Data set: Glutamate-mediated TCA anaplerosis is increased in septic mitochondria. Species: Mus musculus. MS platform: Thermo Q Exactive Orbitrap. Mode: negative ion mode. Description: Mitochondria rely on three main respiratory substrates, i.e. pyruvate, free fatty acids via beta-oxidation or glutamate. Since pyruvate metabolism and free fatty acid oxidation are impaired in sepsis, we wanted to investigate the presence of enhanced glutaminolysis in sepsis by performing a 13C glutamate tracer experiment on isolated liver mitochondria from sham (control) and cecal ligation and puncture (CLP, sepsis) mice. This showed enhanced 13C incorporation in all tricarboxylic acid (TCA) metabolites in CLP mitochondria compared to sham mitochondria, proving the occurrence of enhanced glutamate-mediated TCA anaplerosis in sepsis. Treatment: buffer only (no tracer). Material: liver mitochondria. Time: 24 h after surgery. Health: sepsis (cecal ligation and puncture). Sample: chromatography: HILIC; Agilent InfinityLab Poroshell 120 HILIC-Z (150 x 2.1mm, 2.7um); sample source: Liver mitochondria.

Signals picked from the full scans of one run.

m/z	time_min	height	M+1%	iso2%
705.379	21.72	3.2e5	47	12
523.170	21.72	2.2e5	29	-
523.288	21.73	1.1e6	27	5
217.062	21.73	3.0e5	-	-
159.107	21.74	1.3e6	19	-
244.081	21.74	6.6e5	10	-
159.108	21.74	4.6e5	-	-
159.109	21.74	2.3e5	-	-
605.291	21.75	2.2e5	-	-
505.202	21.77	2.2e5	19	-
75.009	21.80	4.9e5	-	-
142.124	21.81	2.0e5	-	-
103.040	21.85	3.2e6	-	-
285.133	21.85	4.7e5	-	-
424.156	21.85	2.1e5	-	-
245.097	21.86	3.9e5	11	-
184.098	21.92	5.3e5	-	-
145.087	21.96	2.4e6	-	-
186.114	21.96	9.3e5	-	-
256.120	21.96	3.5e5	11	-
119.035	21.96	1.8e5	-	-
663.049	21.97	6.2e5	22	-
103.040	21.98	3.4e6	-	-
115.077	21.99	2.5e5	-	-
230.141	21.99	1.9e5	-	-
103.040	22.08	3.4e6	-	-
183.005	22.08	1.8e5	-	-
103.040	22.13	4.2e6	-	-
75.009	22.13	7.3e5	-	-
139.077	22.13	5.4e5	8	-
197.119	22.13	4.8e5	-	-
201.114	22.14	2.1e5	-	-
103.040	22.18	3.1e6	-	-
357.313	22.20	2.0e6	22	3
214.146	22.20	2.2e5	-	-
210.151	22.21	3.2e6	-	-
207.013	22.21	1.1e6	11	4
517.424	22.21	5.0e5	31	6
393.290	22.21	2.0e5	-	-
103.040	22.27	4.3e6	-	-
218.141	22.27	8.5e5	10	-
158.119	22.27	8.2e5	9	-
157.087	22.28	3.1e5	-	-
99.009	22.28	2.3e5	-	-
214.182	22.36	2.3e6	-	-
171.103	22.36	2.1e6	-	-
223.021	22.36	1.7e6	-	-
227.130	22.36	2.2e5	-	-
127.015	22.37	1.1e6	-	-
101.025	22.37	7.5e5	-	-
208.135	22.37	2.6e5	17	-
144.103	22.39	3.9e5	-	-
297.219	22.39	2.3e5	16	-
514.290	22.39	1.9e5	27	-
122.025	22.43	8.3e5	-	-
228.161	22.44	7.3e5	-	-
240.161	22.44	2.4e5	-	-
242.177	22.44	2.3e5	18	-
104.044	22.44	2.3e5	16	-
225.114	22.44	2.0e5	18	-
216.125	22.45	4.5e5	-	-
244.156	22.45	4.0e5	-	-
255.086	22.46	1.1e6	10	-
173.082	22.47	4.3e6	8	-
85.030	22.47	3.8e5	-	-
641.316	22.48	2.7e5	30	-
337.089	22.48	2.2e5	13	-
159.107	22.50	2.4e5	-	-
288.183	22.52	2.3e6	-	-
241.107	22.53	3.6e6	-	-
317.155	22.57	3.7e5	17	-
294.133	22.58	2.7e5	22	-
337.124	22.58	1.9e5	-	-
274.167	22.59	2.1e5	-	-
288.183	22.60	3.8e6	16	1
300.255	22.60	2.8e6	-	-
128.108	22.60	1.1e6	8	-
170.119	22.60	2.0e5	-	-
206.083	22.60	1.8e5	-	-
388.272	22.61	4.2e5	26	-
264.138	22.61	2.9e5	-	-
198.114	22.62	4.1e5	11	-
535.086	22.62	2.3e5	-	-
810.070	22.63	5.3e5	27	-
767.111	22.64	8.1e5	18	5
300.255	22.66	3.9e6	-	-
173.119	22.66	2.3e5	-	-
766.107	22.67	3.5e6	-	-
382.552	22.67	2.9e6	27	-
393.543	22.67	7.3e5	-	-
788.089	22.68	8.4e5	25	-
279.082	22.69	1.6e6	-	-
103.040	22.71	3.9e6	-	-
279.082	22.73	2.5e6	14	-
241.107	22.74	3.4e6	-	-
143.072	22.74	2.0e5	-	-
245.094	22.75	1.9e5	-	-
241.107	22.77	3.5e6	-	-
241.107	22.82	3.4e6	-	-
119.035	22.82	2.0e5	-	-
214.182	22.86	2.3e6	-	-
240.125	22.86	1.1e6	12	-
103.040	22.87	4.1e6	-	-
284.224	22.90	9.3e5	15	-
201.114	22.90	5.7e5	12	-
268.193	22.90	1.8e5	-	-
159.107	22.92	2.3e5	-	-
518.428	22.92	2.2e5	-	-
314.235	22.95	4.4e5	19	-
196.062	22.95	2.1e5	-	-
357.313	22.96	4.3e6	22	2
517.424	22.97	6.7e5	-	-
242.141	22.97	4.4e5	-	-
393.290	22.97	3.6e5	19	33
241.157	22.97	2.1e5	-	-
168.990	22.98	4.2e6	-	-
212.980	22.98	2.0e6	-	-
403.557	23.00	2.4e6	25	-
830.098	23.00	7.0e5	-	-
414.548	23.00	6.0e5	28	-
808.117	23.01	2.8e6	27	4
321.045	23.02	2.2e5	-	-
103.040	23.04	3.9e6	-	-
154.088	23.04	1.4e6	9	-
201.125	23.04	1.1e6	11	-
852.080	23.04	3.2e5	-	-
831.101	23.04	2.0e5	-	-
241.107	23.07	3.3e6	-	-
294.983	23.07	3.0e6	7	-
376.987	23.07	8.0e5	13	-
86.061	23.07	2.7e5	-	-
458.990	23.07	2.3e5	-	-
426.967	23.08	3.5e6	8	-
146.988	23.08	8.7e5	-	-
448.949	23.08	7.3e5	-	-
101.002	23.08	3.6e5	-	-
556.120	23.08	2.6e5	-	-
395.073	23.08	2.1e5	21	-
390.287	23.08	1.9e5	30	-
290.198	23.13	2.0e5	19	-
300.255	23.14	2.6e6	-	-
229.145	23.17	2.3e5	-	-
241.107	23.18	3.2e6	-	-
196.135	23.20	2.4e6	13	-
369.277	23.21	4.1e5	-	-
191.156	23.21	3.1e5	-	-
103.040	23.22	4.4e6	-	-
352.248	23.22	3.4e5	-	-
419.341	23.23	1.8e5	-	-
226.146	23.25	2.6e6	13	-
274.203	23.25	6.3e5	16	-
182.083	23.26	2.4e5	-	-
142.124	23.27	4.3e5	-	-
432.578	23.28	2.6e5	30	-
261.135	23.31	2.1e5	-	-
103.040	23.34	3.9e6	-	-
209.130	23.34	1.9e6	12	-
185.130	23.35	3.0e5	-	-
185.119	23.39	5.6e5	12	-
228.161	23.40	2.0e6	12	-
284.224	23.40	5.2e5	-	-
103.040	23.44	4.4e6	-	-
231.115	23.45	4.7e5	11	-
249.125	23.45	2.9e5	-	-
119.035	23.45	2.0e5	-	-
258.136	23.49	5.0e5	12	-
285.256	23.50	3.9e5	22	-
212.980	23.53	3.7e6	-	-
375.280	23.53	3.0e6	23	33
499.414	23.53	2.8e6	28	4
443.351	23.53	5.2e5	23	-
402.299	23.53	2.8e5	23	-
214.146	23.53	2.4e5	-	-
385.309	23.54	6.7e5	20	-
224.130	23.59	2.8e5	-	-
343.261	23.59	2.2e5	17	-
169.087	23.62	2.5e5	-	-
212.980	23.64	2.1e6	-	-
228.125	23.64	1.2e6	12	-
170.119	23.65	3.9e5	-	-
73.030	23.66	9.8e5	-	-
552.440	23.68	4.6e5	39	-
103.040	23.69	4.0e6	-	-
294.133	23.70	1.5e6	14	-
376.137	23.70	4.2e5	18	-
73.030	23.71	1.5e6	3	-
89.025	23.72	7.6e5	-	-
173.119	23.72	3.4e5	-	-
119.035	23.72	1.9e5	-	-
200.130	23.73	4.3e5	13	-
353.282	23.77	1.8e6	24	3
127.077	23.77	2.6e5	-	-
245.140	23.79	5.2e5	14	-
128.108	23.81	2.7e6	-	-
201.114	23.81	8.8e5	-	-
270.172	23.81	2.8e5	18	-
129.112	23.87	1.2e6	-	-
170.119	23.87	8.9e5	10	-
227.143	23.87	5.0e5	-	-
566.456	23.87	4.9e5	38	-
408.238	23.87	4.8e5	25	-
436.221	23.87	3.8e5	-	-
254.141	23.87	3.2e5	-	-
311.124	23.87	2.9e5	16	-
352.175	23.87	2.6e5	20	-
386.256	23.87	2.5e5	31	-
388.272	23.87	2.4e5	30	-
126.093	23.87	2.1e5	-	-
475.281	23.88	1.0e6	28	-
453.299	23.88	7.6e5	25	-
472.156	23.88	2.3e5	24	-
296.188	23.89	2.6e5	22	-
390.152	23.90	1.2e6	18	-
226.150	23.90	3.8e5	-	-
97.030	23.90	2.1e5	-	-
299.027	23.94	2.6e5	-	-
139.074	23.98	2.3e5	-	-
211.129	23.98	1.9e5	-	-
197.119	24.00	2.8e5	-	-
71.050	24.00	2.4e5	-	-
281.188	24.00	2.0e5	21	-
111.082	24.03	2.0e5	-	-
140.080	24.04	3.2e6	4	-
293.138	24.04	6.7e5	-	-
129.092	24.04	2.8e5	-	-
97.066	24.04	2.7e5	-	-
211.129	24.05	2.3e5	-	-
509.362	24.07	1.8e5	-	-
342.230	24.08	5.2e5	25	-
194.156	24.09	7.4e5	11	-
318.185	24.09	3.0e5	16	29
139.080	24.11	2.2e5	-	-
99.045	24.11	2.2e5	-	-
85.030	24.12	2.4e6	4	-
241.157	24.12	2.0e5	-	-
370.236	24.18	1.8e5	-	-
215.130	24.19	8.2e5	10	-
185.119	24.19	6.1e5	12	-
276.128	24.21	2.2e5	-	-
256.156	24.21	1.9e5	-	-
196.099	24.23	1.4e6	11	-
173.130	24.23	2.1e5	-	-
243.172	24.26	8.5e5	15	-
125.097	24.27	9.3e5	-	-
103.040	24.28	3.9e6	-	-
196.135	24.28	1.4e6	-	-
375.280	24.28	6.3e5	-	-
499.414	24.28	3.9e5	30	-
399.324	24.30	3.8e6	-	-
385.309	24.30	1.8e5	24	-
339.303	24.31	3.7e6	21	-
266.177	24.32	1.7e6	15	-
353.282	24.32	7.5e5	20	-
200.166	24.32	3.8e5	11	-
282.172	24.32	2.4e5	18	-
204.104	24.33	2.0e5	-	-
288.183	24.34	3.9e6	14	1
231.115	24.34	3.6e5	14	-
207.151	24.34	3.5e5	-	-
400.328	24.35	9.0e5	12	-
249.125	24.35	4.4e5	11	-
264.138	24.35	3.3e5	14	33
443.351	24.35	2.3e5	-	-
377.277	24.35	2.1e5	-	-
283.240	24.36	6.6e5	-	-
343.261	24.38	1.9e6	19	-
212.166	24.39	8.7e5	14	-
215.130	24.40	8.3e5	11	-
355.261	24.40	8.0e5	23	-
295.240	24.40	2.6e5	18	-
221.083	24.40	1.9e5	-	-
237.112	24.41	2.1e5	-	-
227.130	24.42	9.7e5	12	-
214.146	24.43	2.2e5	-	-
300.255	24.45	2.3e6	17	-
358.261	24.45	4.3e5	18	-
216.161	24.52	1.7e6	13	-
230.177	24.52	4.8e5	14	-
345.017	24.56	5.1e5	-	-
223.021	24.57	2.3e6	-	-
217.145	24.58	7.6e5	12	-
242.177	24.60	1.3e6	15	-
206.119	24.60	2.6e5	-	-
198.151	24.61	1.8e5	-	-
324.144	24.62	7.8e5	-	-
170.156	24.64	9.8e5	12	-
129.092	24.64	5.2e5	-	-
569.528	24.64	2.9e5	48	-
366.264	24.65	3.6e6	19	2
240.161	24.65	1.2e6	13	-
448.267	24.65	8.5e5	28	-
208.135	24.65	7.6e5	16	-
591.510	24.65	2.2e5	35	-
406.147	24.65	1.8e5	-	-
114.093	24.65	1.8e5	-	-
144.103	24.66	4.3e5	-	-
446.387	24.66	2.4e5	28	-
513.429	24.66	2.2e5	33	-
285.257	24.66	1.9e5	-	-
494.336	24.67	4.0e5	27	-
224.166	24.67	1.9e5	-	-
297.219	24.69	3.8e5	18	-
211.135	24.70	4.5e6	-	-
353.282	24.72	9.5e5	20	-
241.157	24.72	4.4e5	18	-
382.259	24.73	1.8e5	-	-
300.255	24.74	2.5e6	18	-
274.203	24.74	1.1e6	-	-
142.124	24.74	1.1e6	11	-
223.096	24.74	6.6e5	12	-
169.124	24.74	3.3e5	14	-
141.092	24.75	1.2e6	-	-
223.146	24.75	4.8e5	14	-
244.156	24.75	3.9e5	15	-
428.315	24.75	2.4e5	27	-
215.185	24.76	3.6e5	-	-
214.182	24.82	2.7e6	-	-
209.068	24.82	8.1e5	-	-
298.203	24.82	4.8e5	15	-
263.013	24.82	4.7e5	-	-
140.108	24.82	3.0e5	-	-
155.119	24.82	2.0e5	-	-
200.946	24.82	1.8e5	-	-
228.161	24.83	9.0e5	13	-
296.185	24.83	1.8e5	-	-
73.030	24.85	9.0e5	-	-
185.130	24.85	5.6e5	12	-
113.022	24.86	4.1e5	-	-
181.010	24.86	2.4e5	-	-
170.119	24.88	3.1e6	-	-
224.130	24.88	2.3e5	-	-
110.976	24.89	3.0e6	-	-
173.119	24.89	2.7e5	-	-
96.960	24.90	1.0e6	-	-
229.156	24.90	2.3e5	-	-
430.145	24.90	2.1e5	-	-
309.152	24.91	2.9e6	7	-
155.033	24.91	7.6e5	-	-
391.156	24.91	7.4e5	-	-
490.242	24.91	2.3e5	-	-
493.330	24.91	2.0e5	-	-
510.393	24.91	1.9e5	-	-
110.976	24.91	3.3e6	-	-
408.238	24.91	1.0e6	25	-
226.140	24.91	8.9e5	-	-
352.175	24.91	7.0e5	-	-
249.033	24.91	5.2e5	14	-
346.095	24.91	3.2e5	-	-
573.279	24.91	3.2e5	-	-
262.122	24.91	3.2e5	-	-
386.256	24.91	3.0e5	-	-
264.161	24.91	2.4e5	-	-
806.414	24.91	2.1e5	-	-
286.102	24.91	1.9e5	-	-
182.156	24.92	1.5e6	-	-
973.540	24.92	1.1e6	55	16
284.104	24.92	5.7e5	-	-
211.157	24.92	4.4e5	-	-
724.413	24.93	4.4e6	36	9
240.161	24.93	2.1e6	-	-
557.284	24.93	1.9e6	29	6
171.122	24.93	1.8e6	6	-
126.129	24.93	6.7e5	11	-
227.143	24.93	4.8e5	-	-
124.041	24.93	4.1e5	-	-
311.123	24.94	6.2e5	18	-
266.177	24.94	5.8e5	20	-
322.165	24.94	4.9e5	-	-
434.179	24.94	2.0e5	-	-
294.133	24.95	9.0e5	17	-
566.456	24.95	4.6e5	35	-
639.286	24.95	2.4e5	33	-
436.221	24.96	8.9e5	21	8
472.156	24.96	5.7e5	-	-
99.009	24.96	2.2e5	-	-
489.296	24.96	2.2e5	-	-
390.152	24.97	3.8e6	-	-
437.304	24.97	1.7e6	26	4
226.141	24.97	7.9e5	-	-
376.137	24.97	3.0e5	-	-
296.188	24.97	2.5e5	-	-
381.241	24.97	2.5e5	26	-
388.272	24.97	2.0e5	-	-
245.140	24.97	2.0e5	-	-
258.172	24.99	3.9e5	16	-
274.105	24.99	3.0e5	-	-
166.088	24.99	1.9e5	-	-
240.161	25.00	3.9e6	15	-
124.041	25.00	9.6e5	8	-
246.127	25.00	4.3e5	-	-
292.154	25.01	1.6e6	-	-
211.148	25.01	1.1e6	13	15
282.172	25.01	8.3e5	-	-
152.072	25.01	4.5e5	-	-
330.131	25.01	2.1e5	-	-
102.056	25.03	2.1e5	-	-
110.976	25.04	2.8e6	-	-
210.146	25.05	2.5e6	-	-
199.135	25.05	1.7e6	13	4
269.089	25.05	1.0e6	-	-
